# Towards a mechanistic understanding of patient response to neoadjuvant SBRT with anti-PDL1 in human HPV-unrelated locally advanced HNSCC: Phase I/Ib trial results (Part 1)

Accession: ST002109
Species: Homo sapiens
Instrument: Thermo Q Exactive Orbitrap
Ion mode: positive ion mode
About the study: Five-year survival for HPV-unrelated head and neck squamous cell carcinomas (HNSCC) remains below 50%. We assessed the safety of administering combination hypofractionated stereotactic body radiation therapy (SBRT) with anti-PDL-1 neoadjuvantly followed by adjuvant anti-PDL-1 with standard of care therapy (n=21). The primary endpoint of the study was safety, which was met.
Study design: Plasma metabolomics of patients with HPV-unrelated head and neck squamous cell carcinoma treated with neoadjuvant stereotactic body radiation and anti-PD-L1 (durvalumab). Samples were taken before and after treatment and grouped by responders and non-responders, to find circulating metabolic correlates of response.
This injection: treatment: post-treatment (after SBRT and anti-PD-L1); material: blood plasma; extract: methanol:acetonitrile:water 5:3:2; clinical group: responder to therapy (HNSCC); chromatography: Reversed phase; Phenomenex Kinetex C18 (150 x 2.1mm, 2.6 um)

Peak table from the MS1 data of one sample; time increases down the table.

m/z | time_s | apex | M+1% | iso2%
171.552 | 40 | 8.2e4 | - | -
140.903 | 40 | 2.5e5 | - | -
268.104 | 40 | 2.3e5 | - | -
199.990 | 40 | 2.2e5 | - | -
110.020 | 40 | 1.9e5 | - | -
158.012 | 40 | 1.6e5 | - | -
129.055 | 40 | 1.4e5 | - | -
246.090 | 40 | 1.2e5 | - | -
215.964 | 40 | 1.2e5 | - | -
240.180 | 40 | 8.0e4 | - | -
100.113 | 40 | 7.9e4 | - | -
222.888 | 40 | 2.7e5 | - | -
200.907 | 40 | 1.5e5 | - | -
332.958 | 40 | 1.4e5 | - | -
380.970 | 40 | 1.4e5 | - | -
310.998 | 40 | 1.2e5 | - | -
381.004 | 40 | 1.1e5 | - | -
258.865 | 40 | 1.0e5 | - | -
274.839 | 40 | 7.7e4 | - | -
310.976 | 41 | 3.0e5 | - | -
196.878 | 41 | 2.7e5 | - | -
181.072 | 41 | 2.5e5 | - | -
171.149 | 41 | 2.2e5 | - | -
238.862 | 41 | 1.9e5 | - | -
174.896 | 41 | 1.9e5 | - | -
96.045 | 41 | 1.8e5 | - | -
183.975 | 41 | 1.8e5 | - | -
338.985 | 41 | 1.8e5 | - | -
124.938 | 41 | 1.6e5 | - | -
359.022 | 41 | 1.1e5 | - | -
160.920 | 41 | 1.0e5 | - | -
109.102 | 41 | 1.0e5 | - | -
182.902 | 41 | 8.8e4 | - | -
656.225 | 41 | 8.1e4 | - | -
224.885 | 41 | 7.9e4 | - | -
326.950 | 41 | 7.5e4 | - | -
657.226 | 41 | 6.7e4 | - | -
278.881 | 41 | 2.8e5 | - | -
180.086 | 41 | 1.8e5 | - | -
199.068 | 41 | 1.1e5 | - | -
